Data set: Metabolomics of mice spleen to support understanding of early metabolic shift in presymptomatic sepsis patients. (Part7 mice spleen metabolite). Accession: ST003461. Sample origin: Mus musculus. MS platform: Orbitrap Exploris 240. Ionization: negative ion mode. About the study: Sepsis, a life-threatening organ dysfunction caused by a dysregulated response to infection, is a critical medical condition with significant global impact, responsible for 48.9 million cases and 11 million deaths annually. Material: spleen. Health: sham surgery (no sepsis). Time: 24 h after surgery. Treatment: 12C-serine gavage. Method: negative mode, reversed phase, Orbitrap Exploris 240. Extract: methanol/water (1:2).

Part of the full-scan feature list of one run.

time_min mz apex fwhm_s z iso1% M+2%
2.77 367.071 3.6e4 4 - - -
2.81 102.934 7.5e4 10 - - -
2.81 227.901 4.2e4 109 - - -
2.81 195.907 4.1e4 43 - - -
2.82 191.867 3.7e4 42 - - -
2.84 187.874 2.1e5 51 - - -
2.84 123.902 2.0e5 19 - - -
2.84 133.907 1.2e5 13 - - -
2.84 157.863 6.4e4 33 - - -
2.84 126.874 4.5e4 51 - - -
2.86 213.873 1.3e5 60 - - -
2.86 242.887 7.8e4 50 - - -
2.88 228.846 8.1e4 58 - - -
2.89 322.045 8.2e4 5 - - -
2.91 123.902 1.8e5 5 - - -
2.92 309.856 5.0e4 102 - - -
2.93 102.949 2.5e5 6 - - -
2.93 308.162 9.0e4 5 1 15 -
2.95 116.929 2.8e5 112 - - -
2.95 163.847 2.5e5 52 - - -
2.95 173.926 1.7e5 13 - - -
2.95 144.923 1.6e5 12 - - -
2.95 223.902 1.6e5 120 - - -
2.95 85.947 1.3e5 12 - - -
2.95 119.908 1.1e5 12 - - -
2.95 101.934 6.6e4 8 - - -
2.95 115.921 5.3e4 9 - - -
2.95 163.897 4.7e4 12 - - -
2.95 99.926 4.5e4 8 - - -
2.95 134.895 3.8e4 6 - - -
2.95 130.936 3.8e4 31 - - -
2.95 121.904 3.7e4 6 - - -
2.96 263.071 7.2e4 4 - - -
2.97 237.930 4.4e4 123 - - -
2.99 260.125 2.3e5 4 1 11 -
2.99 465.787 1.2e5 121 - - -
3.01 509.797 3.8e4 63 - - -
3.02 102.949 2.7e5 10 - - -
3.02 123.902 1.6e5 5 - - -
3.02 102.934 7.9e4 17 - - -
3.02 317.126 3.7e4 4 - - -
3.04 344.031 4.7e4 4 - - -
3.07 322.003 2.7e5 4 1 13 30
3.07 311.974 1.8e5 5 1 12 74
3.07 136.863 1.2e5 8 - - -
3.07 134.988 9.9e4 122 - - -
3.07 455.758 4.1e4 73 - - -
3.07 346.865 4.1e4 10 - - -
3.08 286.026 6.7e4 4 - - -
3.08 275.997 4.7e4 4 - - -
3.08 287.034 4.3e4 4 - - -
3.08 187.861 3.9e4 10 - - -
3.08 289.034 3.8e4 4 - - -
3.09 347.193 3.7e4 4 - - -
3.14 102.934 7.5e4 6 - - -
3.15 102.949 2.7e5 3 - - -
3.17 463.794 5.5e4 90 - - -
3.17 496.790 5.4e4 106 - - -
3.17 192.929 4.8e4 102 - - -
3.17 611.718 3.7e4 82 - - -
3.18 117.929 4.1e4 121 - - -
3.19 165.844 8.7e4 14 - - -
3.20 293.885 1.3e5 50 - - -
3.20 265.890 1.1e5 52 - - -
3.22 123.902 1.7e5 11 - - -
3.23 322.045 8.1e4 4 - - -
3.23 288.157 5.6e4 5 - - -
3.25 304.145 9.9e4 4 1 9 -
3.30 102.949 2.7e5 8 1 4 -
3.30 230.115 4.7e4 4 - - -
3.31 338.859 7.0e4 110 - - -
3.31 466.792 4.6e4 57 - - -
3.33 134.865 2.7e5 12 - - -
3.33 155.874 1.6e5 15 - - -
3.33 136.863 1.2e5 10 - - -
3.33 136.910 1.1e5 32 - - -
3.33 276.102 7.1e4 5 - - -
3.33 145.941 5.3e4 114 - - -
3.33 339.838 4.2e4 7 - - -
3.33 187.861 4.0e4 9 - - -
3.34 366.943 1.6e5 4 - - -
3.34 387.001 1.4e5 4 1 13 -
3.34 376.972 1.2e5 4 1 14 36
3.34 288.084 1.0e5 4 1 18 -
3.34 368.940 8.7e4 5 1 11 17
3.34 402.920 4.7e4 6 - - -
3.35 249.091 9.4e4 5 - - -
3.35 404.917 4.4e4 5 - - -
3.40 102.949 2.7e5 7 - - -
3.43 439.096 4.4e4 5 - - -
3.45 123.902 1.9e5 22 - - -
3.45 171.879 5.7e4 28 - - -
3.45 104.929 4.0e4 102 - - -
3.46 129.867 1.7e5 29 - - -
3.46 189.871 1.5e5 29 - - -
3.46 119.908 6.5e4 5 - - -
3.49 244.130 1.7e5 5 1 11 -
3.49 302.147 3.7e4 5 - - -
3.50 102.949 2.5e5 10 - - -
3.54 203.104 1.7e5 4 1 10 -
3.54 318.016 1.7e5 4 1 13 -
3.54 307.987 1.3e5 4 - - -
3.54 297.958 1.0e5 4 - - -
3.54 299.955 6.1e4 4 - - -
3.54 309.984 4.3e4 4 - - -
3.54 272.010 3.9e4 4 - - -
3.54 275.018 3.9e4 5 - - -
3.55 273.018 4.8e4 5 - - -
3.55 129.103 3.8e4 5 - - -
3.56 133.907 1.3e5 67 - - -
3.56 102.934 7.1e4 4 - - -
3.57 125.899 6.4e4 61 - - -
3.57 151.897 4.1e4 101 - - -
3.60 494.790 6.7e4 86 - - -
3.60 453.786 6.1e4 107 - - -
3.60 455.787 3.9e4 65 - - -
3.61 102.949 2.7e5 10 - - -
3.61 323.029 5.9e4 6 - - -
3.61 498.785 5.5e4 100 - - -
3.65 263.866 3.8e4 124 - - -
3.66 352.853 7.4e4 81 - - -
3.67 295.882 4.2e4 88 - - -
3.67 216.871 3.9e4 19 - - -
3.69 123.902 1.8e5 4 - - -
3.69 500.785 4.5e4 79 1 24 38
3.70 102.934 7.9e4 7 - - -
3.71 226.901 9.3e4 100 - - -
3.76 511.793 1.5e5 120 1 25 -
3.77 167.021 1.7e5 5 - - -
3.77 656.715 9.9e4 90 - - -
3.78 179.936 1.7e5 123 - - -
3.78 205.936 5.4e4 100 - - -
3.80 163.941 2.5e5 120 - - -
3.80 165.005 7.3e4 6 - - -
3.82 276.018 2.0e5 4 - - -
3.82 231.020 1.3e5 4 - - -
3.82 433.948 1.3e5 4 1 20 -
3.82 596.882 1.1e5 5 1 28 -
3.82 389.003 1.0e5 4 1 17 -
3.82 254.952 9.5e4 4 - - -
3.82 474.092 9.3e4 4 - - -
3.82 266.978 7.2e4 4 - - -
3.82 428.086 6.2e4 2 - - -
3.82 220.991 6.1e4 4 - - -
3.82 332.968 6.0e4 4 - - -
3.82 213.918 5.6e4 5 - - -
3.82 392.945 5.4e4 5 - - -
3.82 287.987 5.0e4 4 - - -
3.82 256.948 4.6e4 4 - - -
3.82 350.070 4.0e4 3 - - -
3.82 292.000 3.8e4 5 - - -
3.83 134.865 2.7e5 10 - - -
3.83 264.981 2.2e5 4 - - -
3.83 342.997 2.1e5 4 - - -
3.83 126.881 1.1e5 9 - - -
3.83 136.863 1.0e5 10 - - -
3.83 406.104 8.7e4 3 - - -
3.83 321.015 7.3e4 4 - - -
3.83 128.878 7.0e4 4 - - -
3.83 273.014 6.3e4 4 - - -
3.83 265.989 6.2e4 4 - - -
3.83 164.836 6.1e4 6 - - -
3.83 284.026 5.5e4 4 - - -
3.83 187.861 4.7e4 7 - - -
3.83 339.838 4.6e4 6 - - -
3.83 421.948 4.5e4 4 - - -
3.83 197.890 4.2e4 9 - - -
3.83 292.926 3.6e4 4 - - -
3.88 169.907 7.6e4 122 - - -
3.88 122.894 6.3e4 50 - - -
3.89 123.878 1.0e5 19 - - -
3.89 252.916 9.2e4 101 - - -
3.89 283.856 7.3e4 8 - - -
3.91 116.929 2.8e5 93 - - -
3.91 163.847 2.4e5 8 - - -
3.91 155.910 6.4e4 115 - - -
3.91 295.882 4.7e4 18 - - -
3.91 285.853 4.1e4 8 - - -
3.91 199.805 4.0e4 11 - - -
3.92 129.936 2.6e5 8 - - -
3.92 144.923 1.1e5 8 1 13 -
3.92 119.908 7.7e4 5 - - -
3.92 145.881 7.3e4 11 - - -
3.92 210.879 5.9e4 18 - - -
3.93 219.863 2.2e5 18 - - -
3.93 153.913 1.9e5 120 - - -
3.93 141.912 6.7e4 120 - - -
3.93 216.871 4.1e4 18 - - -
3.93 130.936 3.8e4 8 - - -
3.93 230.115 3.6e4 5 - - -
3.95 123.902 2.0e5 5 - - -
4.00 157.872 1.0e5 15 - - -
4.00 294.110 6.3e4 7 - - -
4.01 102.949 3.0e5 13 - - -
4.01 134.865 2.7e5 6 - - -
4.01 155.874 1.5e5 13 - - -
4.01 136.863 1.0e5 7 - - -
4.01 353.060 7.6e4 4 - - -
4.01 331.078 6.8e4 4 - - -
4.01 606.944 5.8e4 4 1 31 -
